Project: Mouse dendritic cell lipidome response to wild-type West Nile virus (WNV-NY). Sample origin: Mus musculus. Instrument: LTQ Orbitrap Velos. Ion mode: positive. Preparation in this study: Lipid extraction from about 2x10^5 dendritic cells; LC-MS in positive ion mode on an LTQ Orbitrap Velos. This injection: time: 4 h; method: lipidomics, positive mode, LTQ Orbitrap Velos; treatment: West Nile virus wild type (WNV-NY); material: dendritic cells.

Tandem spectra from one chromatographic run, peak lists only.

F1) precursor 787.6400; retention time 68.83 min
194.9734 = 100
593.6967 = 56
731.2614 = 41
732.3420 = 25
183.9748 = 15
769.7023 = 6
593.0741 = 4
185.0706 = 2
676.3638 = 1
675.2714 = 1

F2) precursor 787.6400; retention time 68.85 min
194.9657 = 100
593.6426 = 61
731.3312 = 39
732.3368 = 21
183.9994 = 16
769.7268 = 4
675.3855 = 2
195.8084 = 2
185.1227 = 1

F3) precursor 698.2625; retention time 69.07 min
221.0865 = 100
225.0451 = 100
239.0973 = 84
299.0649 = 67
149.0464 = 66
295.1061 = 44
167.0572 = 29
281.0540 = 29
369.1259 = 22
355.0734 = 15
313.1174 = 10
312.3010 = 6
311.2978 = 6
227.0237 = 4

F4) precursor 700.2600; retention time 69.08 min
225.0451 = 100
221.0866 = 93
239.0971 = 78
149.0463 = 75
299.0648 = 38
223.0831 = 34
295.1066 = 33
301.0630 = 31
167.0571 = 29
241.0939 = 29
227.0413 = 29
226.0451 = 27
222.0869 = 23
240.0974 = 20

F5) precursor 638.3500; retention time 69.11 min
582.2517 = 100
526.1885 = 43
393.0906 = 20
311.2969 = 15
581.2478 = 14
394.0942 = 14
525.1854 = 12
283.2659 = 12
337.0275 = 11
338.0313 = 5
470.1252 = 4
469.1229 = 3
147.1179 = 2
143.0719 = 2

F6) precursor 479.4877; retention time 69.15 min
425.4887 = 100
405.4548 = 17
461.4937 = 7
407.4441 = 5
387.4507 = 4
389.4461 = 4
251.2798 = 2
191.1852 = 2
255.2100 = 1
111.1301 = 1
153.1051 = 1
139.0269 = 1
237.2514 = 1
293.3235 = 1

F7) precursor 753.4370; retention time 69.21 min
379.3500 = 100
736.4813 = 56
361.3822 = 45
735.8192 = 37
339.9457 = 24
734.8746 = 10
393.4178 = 6
392.3243 = 6
496.4908 = 3
721.7687 = 3
559.5446 = 3
697.6021 = 3
508.2385 = 3
522.5419 = 3

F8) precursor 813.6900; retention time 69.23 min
183.9936 = 100
795.7777 = 37
795.0513 = 6
796.7780 = 4
783.2371 = 3
185.0235 = 3
750.7173 = 2
778.7102 = 2
777.8037 = 2
619.6152 = 1
526.4104 = 1
753.8362 = 1
624.6257 = 1
754.6683 = 1

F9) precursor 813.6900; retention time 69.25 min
184.0037 = 100
795.6736 = 40
796.5984 = 5
633.4552 = 3
753.6776 = 2
619.5492 = 2
750.7192 = 2
777.7891 = 2
778.6953 = 2
185.1233 = 1
194.9941 = 1
783.5334 = 1
749.7146 = 1
651.6748 = 1

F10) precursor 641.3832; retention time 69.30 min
623.6299 = 100
194.9889 = 51
622.6890 = 48
624.5316 = 44
606.5856 = 22
583.5001 = 21
452.5119 = 18
480.5327 = 16
585.4270 = 14
283.2106 = 13
311.3299 = 11
613.6885 = 11
284.2538 = 9
389.3915 = 9

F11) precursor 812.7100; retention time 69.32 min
794.7819 = 100
184.0095 = 43
632.6479 = 22
795.7148 = 21
525.3066 = 12
749.7455 = 10
753.7053 = 9
539.4377 = 7
553.6748 = 7
651.6632 = 7
511.5304 = 6
523.2264 = 6
581.6326 = 5
595.5685 = 5

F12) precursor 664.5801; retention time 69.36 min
174.9745 = 100
496.2752 = 95
395.2689 = 79
158.9795 = 67
156.9637 = 56
495.2722 = 40
647.5529 = 34
140.9685 = 28
552.3389 = 28
440.2117 = 25
142.9844 = 21
439.2080 = 17
377.2563 = 13
629.5419 = 9

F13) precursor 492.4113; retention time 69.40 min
447.3069 = 100
474.5333 = 12
282.3389 = 5
228.2458 = 2
475.5180 = 2
448.2684 = 2
419.3484 = 2
446.0471 = 2
473.6971 = 2
141.0221 = 1
456.3387 = 1

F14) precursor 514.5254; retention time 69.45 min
497.5976 = 100
367.4031 = 24
423.3702 = 21
458.4093 = 19
473.4383 = 16
479.4121 = 16
405.4854 = 15
415.7762 = 15
499.1866 = 14
485.8013 = 13
469.3800 = 13
440.4575 = 12
250.1186 = 11
379.3783 = 11

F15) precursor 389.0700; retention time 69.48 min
371.2130 = 100
372.2529 = 34
109.0771 = 10
151.1898 = 10
137.1449 = 9
195.1454 = 7
291.2289 = 6
193.2442 = 5
353.2467 = 5
345.1002 = 4
319.3718 = 4
81.0804 = 4
343.2718 = 4
304.2601 = 4

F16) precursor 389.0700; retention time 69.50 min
371.1466 = 100
94.9852 = 21
372.4074 = 19
123.1450 = 13
370.2718 = 11
97.0433 = 10
137.1337 = 10
193.1828 = 9
151.1851 = 8
305.2191 = 8
307.2590 = 8
125.0943 = 8
165.0705 = 7
195.1297 = 7

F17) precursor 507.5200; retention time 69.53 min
453.4921 = 100
507.5249 = 24
433.4724 = 19
489.4761 = 14
435.5213 = 8
462.4651 = 3
471.5021 = 3
454.6688 = 2
279.3067 = 2
255.2128 = 2
490.4767 = 2
251.2367 = 2
167.2191 = 2
237.3001 = 1

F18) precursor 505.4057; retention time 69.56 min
487.5164 = 100
488.3195 = 42
421.4846 = 9
445.3700 = 9
486.5211 = 8
431.4773 = 7
451.4126 = 7
137.1089 = 6
415.4256 = 6
209.1430 = 5
125.1126 = 5
417.4140 = 5
389.4579 = 4
193.2058 = 4

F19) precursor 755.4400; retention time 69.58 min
738.2963 = 100
379.3639 = 87
381.4040 = 55
380.4594 = 44
361.4482 = 25
737.1853 = 19
342.0656 = 12
340.1275 = 9
341.1573 = 7
699.7520 = 5
580.5861 = 5
393.3201 = 4
561.7146 = 3
739.0028 = 3

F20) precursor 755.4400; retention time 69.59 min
379.4329 = 100
738.4537 = 75
381.4641 = 61
380.3813 = 37
363.4153 = 34
737.6448 = 33
342.0492 = 18
736.9369 = 15
340.9902 = 9
340.0589 = 8
699.6819 = 5
561.6195 = 5
614.8383 = 5
265.0656 = 4

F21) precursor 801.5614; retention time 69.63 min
184.0753 = 100
195.0381 = 16
185.0789 = 9
219.1763 = 8
116.9695 = 4
369.1818 = 4
509.1820 = 2
207.8733 = 2
604.7036 = 2
201.0021 = 2
690.4089 = 2
484.8052 = 2
753.0994 = 2
313.2228 = 2

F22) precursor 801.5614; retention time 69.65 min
219.1418 = 100
784.6161 = 22
783.8948 = 21
184.0271 = 8
728.5972 = 7
782.9781 = 6
203.1613 = 5
745.6482 = 4
607.6744 = 3
504.2475 = 3
560.3611 = 3
727.9769 = 3
744.9731 = 3
195.0992 = 3

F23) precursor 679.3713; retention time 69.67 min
661.6125 = 100
662.5222 = 79
507.6639 = 65
660.9551 = 55
607.4670 = 36
621.6223 = 23
623.3941 = 21
619.4709 = 17
465.4585 = 15
620.6311 = 15
493.6971 = 15
651.5067 = 15
549.7199 = 14
451.2270 = 13

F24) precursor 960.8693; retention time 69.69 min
943.9695 = 100
926.0133 = 35
942.9077 = 23
925.1989 = 6
944.9059 = 6
689.8080 = 5
848.7239 = 4
902.9518 = 3
904.8289 = 3
690.9897 = 3
267.0725 = 3
900.9847 = 3
477.3785 = 3
824.4860 = 3

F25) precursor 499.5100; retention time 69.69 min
443.1815 = 100
444.1847 = 36
387.1184 = 29
367.1511 = 8
97.1018 = 8
109.1020 = 7
95.0863 = 7
123.1177 = 7
121.1029 = 6
393.1899 = 6
340.3110 = 6
367.1168 = 6
197.8830 = 5
94.0781 = 5

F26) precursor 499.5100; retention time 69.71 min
481.5556 = 100
482.4979 = 20
443.2954 = 13
391.3778 = 4
261.1900 = 4
426.4957 = 4
425.1997 = 4
479.6678 = 4
483.3116 = 4
441.3109 = 4
440.5028 = 4
442.5327 = 3
317.3681 = 3
191.1593 = 3

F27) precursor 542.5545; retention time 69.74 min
243.0201 = 100
524.5237 = 70
139.0140 = 66
123.1183 = 63
199.8512 = 56
98.0736 = 53
115.8707 = 50
506.4528 = 49
224.7591 = 44

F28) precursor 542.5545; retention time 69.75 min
423.4581 = 100
525.4045 = 70
524.4283 = 37
157.0697 = 25
437.5325 = 16
507.3329 = 15
409.4708 = 14
526.2175 = 8
495.3972 = 7
506.5055 = 6
395.4861 = 4
482.4490 = 4
185.1893 = 3
435.6593 = 3

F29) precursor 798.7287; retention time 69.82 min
781.6785 = 100
765.6749 = 98
780.7227 = 97
763.6403 = 58
184.0184 = 51
479.5004 = 43
735.8057 = 39
451.4601 = 38
413.1920 = 38
721.7455 = 37
385.3214 = 34
657.7732 = 33
423.4752 = 31
487.3354 = 29

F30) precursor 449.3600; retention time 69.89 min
290.1989 = 100
291.1913 = 87
142.0876 = 78
141.0852 = 69
289.1062 = 44
309.2615 = 42
308.2746 = 21
430.4856 = 19
413.4535 = 19
100.1281 = 16
143.0925 = 15
377.4130 = 14
365.2524 = 11
432.4347 = 10
